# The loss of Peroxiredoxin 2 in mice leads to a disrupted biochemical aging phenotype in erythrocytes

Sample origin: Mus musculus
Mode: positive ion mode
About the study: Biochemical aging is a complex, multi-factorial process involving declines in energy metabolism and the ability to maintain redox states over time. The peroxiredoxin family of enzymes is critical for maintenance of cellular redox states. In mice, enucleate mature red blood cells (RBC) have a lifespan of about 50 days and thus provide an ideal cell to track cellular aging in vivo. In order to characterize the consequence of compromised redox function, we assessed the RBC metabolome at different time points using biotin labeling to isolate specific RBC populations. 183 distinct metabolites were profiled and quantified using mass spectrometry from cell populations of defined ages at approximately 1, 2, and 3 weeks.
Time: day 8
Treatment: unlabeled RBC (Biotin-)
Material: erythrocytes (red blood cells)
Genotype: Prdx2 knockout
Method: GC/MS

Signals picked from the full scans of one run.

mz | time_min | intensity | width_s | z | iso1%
327.9 | 15.34 | 1.2e5 | 1 | - | -
431.3 | 15.34 | 9.3e4 | 4 | 1 | 28
219.2 | 15.34 | 7.2e4 | 4 | - | -
475.1 | 15.34 | 7.0e4 | 2 | - | -
218.8 | 15.35 | 7.5e4 | 2 | - | -
314.8 | 15.35 | 6.8e4 | 2 | - | -
132.5 | 15.35 | 1.7e5 | 2 | - | -
268.0 | 15.35 | 8.4e4 | 4 | - | -
339.7 | 15.35 | 6.7e4 | 2 | - | -
77.1 | 15.35 | 1.0e5 | 1 | - | -
280.1 | 15.36 | 1.4e5 | 6 | - | -
117.0 | 15.36 | 1.3e5 | 4 | - | -
324.6 | 15.36 | 1.7e5 | 2 | - | -
414.7 | 15.36 | 7.6e4 | 4 | - | -
279.6 | 15.37 | 1.1e5 | 2 | - | -
253.3 | 15.37 | 7.0e4 | 2 | - | -
503.2 | 15.38 | 7.2e4 | 3 | - | -
87.4 | 15.38 | 7.9e4 | 1 | - | -
135.7 | 15.38 | 7.2e4 | 1 | - | -
311.0 | 15.39 | 8.0e4 | 1 | - | -
249.0 | 15.40 | 1.7e5 | 3 | - | -
279.2 | 15.40 | 9.3e4 | 2 | - | -
401.1 | 15.40 | 9.0e4 | 4 | - | -
95.2 | 15.40 | 8.4e4 | 4 | - | -
326.4 | 15.40 | 1.6e5 | 2 | - | -
163.1 | 15.40 | 9.9e4 | 11 | - | -
146.3 | 15.40 | 8.3e4 | 2 | - | -
239.1 | 15.40 | 7.1e4 | 6 | - | -
179.1 | 15.40 | 8.5e4 | 1 | - | -
71.5 | 15.41 | 7.7e4 | 2 | - | -
357.1 | 15.41 | 6.9e4 | 3 | - | -
219.0 | 15.41 | 7.7e4 | 7 | - | -
146.5 | 15.42 | 2.6e5 | 2 | - | -
118.8 | 15.42 | 7.8e4 | 2 | - | -
72.2 | 15.43 | 2.4e5 | 4 | - | -
195.1 | 15.43 | 1.0e5 | 2 | - | -
162.5 | 15.43 | 8.9e4 | 2 | - | -
165.1 | 15.43 | 7.1e4 | 1 | - | -
416.2 | 15.43 | 6.9e4 | 5 | - | -
284.3 | 15.43 | 7.8e4 | 2 | - | -
428.6 | 15.44 | 8.3e4 | 3 | - | -
269.1 | 15.44 | 7.8e4 | 4 | - | -
71.1 | 15.44 | 7.6e4 | 4 | - | -
203.0 | 15.44 | 6.9e4 | 2 | - | -
253.0 | 15.44 | 1.1e5 | 1 | - | -
57.2 | 15.44 | 9.4e4 | 1 | - | -
340.1 | 15.45 | 1.3e5 | 4 | - | -
223.1 | 15.45 | 8.7e4 | 2 | - | -
329.1 | 15.45 | 6.7e4 | 3 | - | -
339.0 | 15.45 | 7.1e4 | 5 | - | -
118.3 | 15.45 | 8.6e4 | 3 | - | -
88.4 | 15.45 | 8.5e4 | 1 | - | -
252.1 | 15.45 | 7.6e4 | 2 | - | -
220.4 | 15.46 | 7.7e4 | 3 | - | -
190.2 | 15.46 | 7.8e4 | 2 | - | -
134.7 | 15.47 | 1.3e5 | 2 | - | -
195.1 | 15.47 | 8.7e4 | 2 | - | -
197.2 | 15.47 | 1.3e5 | 1 | - | -
222.1 | 15.47 | 9.3e4 | 1 | - | -
178.1 | 15.48 | 7.5e4 | 2 | - | -
205.5 | 15.48 | 2.3e5 | 5 | - | -
279.3 | 15.48 | 9.0e4 | 2 | - | -
117.0 | 15.48 | 8.6e4 | 4 | - | -
355.1 | 15.48 | 2.6e5 | 4 | 1 | 37
264.6 | 15.48 | 1.2e5 | 2 | - | -
194.5 | 15.48 | 7.4e4 | 1 | - | -
266.1 | 15.48 | 7.3e4 | 6 | - | -
146.0 | 15.49 | 8.1e4 | 5 | - | -
96.9 | 15.49 | 1.0e5 | 4 | - | -
268.1 | 15.50 | 1.1e5 | 4 | - | -
121.1 | 15.50 | 7.9e4 | 2 | 1 | 16
145.2 | 15.50 | 7.7e4 | 12 | - | -
295.1 | 15.50 | 7.7e4 | 1 | - | -
177.1 | 15.50 | 1.8e5 | 7 | - | -
403.0 | 15.50 | 6.7e4 | 2 | - | -
69.0 | 15.50 | 7.9e4 | 1 | - | -
91.0 | 15.50 | 7.3e4 | 3 | - | -
203.0 | 15.50 | 7.2e4 | 2 | - | -
133.9 | 15.51 | 8.8e4 | 1 | - | -
340.4 | 15.51 | 1.3e5 | 2 | - | -
135.0 | 15.52 | 2.0e5 | 2 | 1 | 7
343.1 | 15.52 | 1.9e5 | 2 | - | -
161.1 | 15.52 | 8.4e4 | 2 | - | -
162.7 | 15.52 | 9.4e4 | 4 | - | -
189.0 | 15.53 | 7.5e4 | 2 | - | -
144.8 | 15.53 | 7.4e4 | 2 | - | -
195.1 | 15.53 | 1.1e5 | 2 | - | -
339.6 | 15.53 | 1.1e5 | 3 | - | -
148.1 | 15.53 | 1.5e5 | 6 | - | -
210.1 | 15.53 | 1.2e5 | 3 | - | -
401.1 | 15.53 | 1.0e5 | 1 | - | -
134.3 | 15.53 | 7.2e4 | 3 | - | -
313.0 | 15.54 | 9.1e4 | 4 | - | -
121.0 | 15.54 | 8.7e4 | 2 | - | -
118.7 | 15.54 | 8.3e4 | 3 | - | -
204.0 | 15.55 | 7.0e4 | 3 | - | -
95.4 | 15.55 | 1.1e5 | 1 | - | -
284.1 | 15.55 | 8.3e4 | 2 | - | -
295.2 | 15.55 | 9.8e4 | 9 | - | -
71.6 | 15.55 | 7.2e4 | 2 | - | -
